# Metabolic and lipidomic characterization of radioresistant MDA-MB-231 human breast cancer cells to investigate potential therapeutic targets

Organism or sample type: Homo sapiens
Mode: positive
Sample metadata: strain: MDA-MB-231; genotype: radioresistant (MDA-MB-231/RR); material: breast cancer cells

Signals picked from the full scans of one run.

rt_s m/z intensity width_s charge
95 821.7 2.3e4 2 -
95 944.2 2.0e4 4 -
95 718.3 2.5e4 4 -
95 1034.7 2.3e4 3 -
95 985.8 2.1e4 7 -
95 825.0 2.1e4 3 -
95 591.0 2.0e4 9 -
95 1169.5 1.8e4 2 -
95 795.3 2.2e4 17 -
95 610.6 2.9e4 2 -
95 825.3 2.1e4 2 -
95 806.2 2.1e4 2 -
95 813.6 1.9e4 6 -
96 773.4 2.5e4 1 -
96 1007.3 2.4e4 3 -
96 831.9 2.3e4 9 -
96 704.4 2.3e4 3 -
96 685.1 2.1e4 8 -
96 797.5 2.8e4 7 -
96 1036.1 2.8e4 18 1
96 612.1 2.5e4 12 -
96 777.3 2.0e4 10 -
96 686.0 1.9e4 11 -
96 770.5 1.9e4 4 -
96 720.6 3.8e4 1 -
96 734.6 3.5e4 4 -
96 584.9 3.0e4 3 -
96 985.5 3.0e4 5 1
96 757.9 2.7e4 3 -
96 562.8 2.7e4 3 -
96 830.8 2.4e4 1 -
96 622.9 2.4e4 3 -
96 1035.0 2.2e4 17 -
96 686.9 2.1e4 3 -
96 705.5 2.0e4 3 -
96 688.5 1.9e4 4 -
96 762.5 3.7e4 7 -
96 812.5 2.4e4 8 -
96 622.5 2.1e4 4 -
96 537.2 2.1e4 5 -
96 828.3 2.0e4 3 -
96 843.0 1.9e4 4 -
96 615.3 2.4e4 1 -
96 1072.0 1.9e4 1 -
96 1041.6 1.9e4 7 -
96 1026.9 1.8e4 5 -
96 687.9 2.8e4 4 -
96 833.6 2.8e4 6 -
96 641.0 2.8e4 6 -
96 783.7 2.5e4 8 -
96 766.4 2.2e4 4 -
96 642.0 1.9e4 3 -
96 611.5 3.1e4 5 -
96 719.8 2.7e4 5 -
96 813.4 2.3e4 7 -
96 624.7 2.3e4 6 -
96 719.4 2.2e4 4 -
96 1036.4 3.7e4 3 -
96 817.2 3.5e4 3 -
96 504.6 2.5e4 2 -
96 793.2 2.4e4 2 -
96 577.3 2.3e4 4 -
96 809.5 2.0e4 7 -
97 585.1 3.8e4 7 1
97 814.5 3.1e4 3 -
97 810.5 2.4e4 8 -
97 809.9 2.3e4 5 -
97 684.1 2.1e4 2 -
97 608.9 3.3e4 6 -
97 718.7 2.4e4 4 -
97 774.6 2.2e4 2 -
97 797.3 2.1e4 8 -
97 984.8 2.0e4 3 -
97 564.2 2.6e4 10 -
97 832.2 2.4e4 6 -
97 613.1 2.2e4 5 -
97 752.4 2.1e4 4 -
97 590.4 2.1e4 2 -
97 1040.1 1.9e4 5 -
97 797.9 1.9e4 4 -
97 702.4 1.8e4 2 -
97 706.6 2.6e4 4 -
97 809.4 2.5e4 9 -
97 640.9 2.3e4 11 -
97 774.5 2.3e4 1 -
97 707.5 2.2e4 6 -
97 576.9 2.2e4 4 -
97 704.2 2.2e4 6 -
97 1130.2 1.8e4 2 -
97 627.0 3.0e4 11 -
97 596.1 2.1e4 2 -
97 607.1 2.1e4 3 -
97 985.3 2.9e4 8 1
97 833.8 2.8e4 15 -
97 783.5 2.4e4 5 -
97 504.6 2.3e4 5 -
97 759.0 3.6e4 3 -
97 625.2 2.5e4 7 -
97 720.8 2.5e4 1 -
97 615.0 2.4e4 11 -
97 686.3 2.2e4 1 -
97 747.5 2.0e4 7 -
97 1168.2 2.0e4 8 -
97 1056.0 1.8e4 1 -
98 608.8 3.1e4 3 -
98 799.1 2.4e4 5 -
98 894.7 2.2e4 4 -
98 822.4 2.0e4 6 -
98 676.0 1.9e4 9 -
98 706.8 1.9e4 1 -
98 578.8 3.8e4 12 1
98 768.5 3.5e4 4 -
98 594.2 2.8e4 2 -
98 815.9 2.7e4 6 -
98 592.4 2.7e4 2 -
98 795.7 2.0e4 1 -
98 707.6 2.0e4 9 -
98 1033.3 1.9e4 4 1
98 816.9 3.5e4 8 -
98 817.7 3.1e4 10 -
98 834.9 3.1e4 2 1
98 576.5 2.7e4 4 -
98 1036.9 2.5e4 3 -
98 831.2 2.2e4 3 -
98 827.9 2.0e4 1 1
98 1029.9 1.9e4 1 1
98 830.5 1.8e4 2 -
98 921.8 1.8e4 4 -
98 677.1 1.8e4 7 -
98 774.8 3.2e4 9 -
98 775.1 2.9e4 12 -
98 782.5 2.8e4 4 -
98 704.6 2.7e4 9 -
98 1034.9 2.4e4 8 -
98 824.3 2.1e4 4 -
98 769.1 1.9e4 1 -
98 719.4 1.8e4 7 -
98 783.8 2.5e4 2 -
98 836.4 2.4e4 2 1
98 575.9 1.9e4 9 -
98 626.6 2.2e4 4 -
98 748.5 2.2e4 10 -
98 687.4 2.1e4 14 -
98 677.3 2.0e4 3 -
98 745.9 2.0e4 1 -
98 744.2 2.0e4 3 -
98 600.9 1.8e4 2 -
98 734.5 3.4e4 9 -
98 758.1 3.2e4 3 -
98 685.0 2.3e4 5 -
98 590.6 2.0e4 6 -
98 626.3 1.9e4 5 -
98 808.6 2.7e4 8 -
98 624.9 2.4e4 7 -
98 577.1 2.2e4 1 -
99 832.8 3.7e4 4 -
99 762.7 3.1e4 1 -
99 1008.7 2.9e4 6 -
99 776.0 2.8e4 3 -
99 720.9 2.8e4 3 -
99 508.6 2.7e4 5 -
99 834.9 2.4e4 12 -
99 703.1 1.9e4 5 -
99 1169.1 1.9e4 3 -
99 824.8 1.8e4 1 -
99 565.2 1.8e4 4 -
99 810.6 2.9e4 3 -
99 798.5 2.7e4 10 -
99 748.6 2.3e4 2 -
99 1169.5 2.0e4 5 -
99 623.1 1.9e4 4 -
99 780.4 1.9e4 10 -
99 1040.4 1.9e4 7 1
99 821.8 1.8e4 2 -
99 594.6 3.8e4 4 -
99 1014.4 3.6e4 5 -
99 733.5 3.3e4 8 -
99 531.9 2.5e4 2 -
99 735.6 2.1e4 8 -
99 533.3 2.1e4 4 -
99 813.5 2.1e4 2 -
99 690.4 2.0e4 2 -
99 640.3 2.0e4 8 -
99 842.7 2.0e4 5 -
99 765.5 1.8e4 1 -
99 612.8 3.2e4 3 -
99 896.5 3.1e4 10 1
99 615.1 2.5e4 5 -
99 1082.8 2.1e4 1 -
99 532.6 2.0e4 2 -
99 813.9 2.0e4 9 -
99 1055.2 2.0e4 5 -
99 626.8 1.9e4 1 -
99 844.0 1.8e4 1 -
99 1034.3 2.2e4 4 -
99 747.9 2.1e4 2 -
99 642.2 2.0e4 5 -
99 537.2 1.9e4 5 -
99 827.2 1.9e4 7 -
99 584.7 1.9e4 2 -
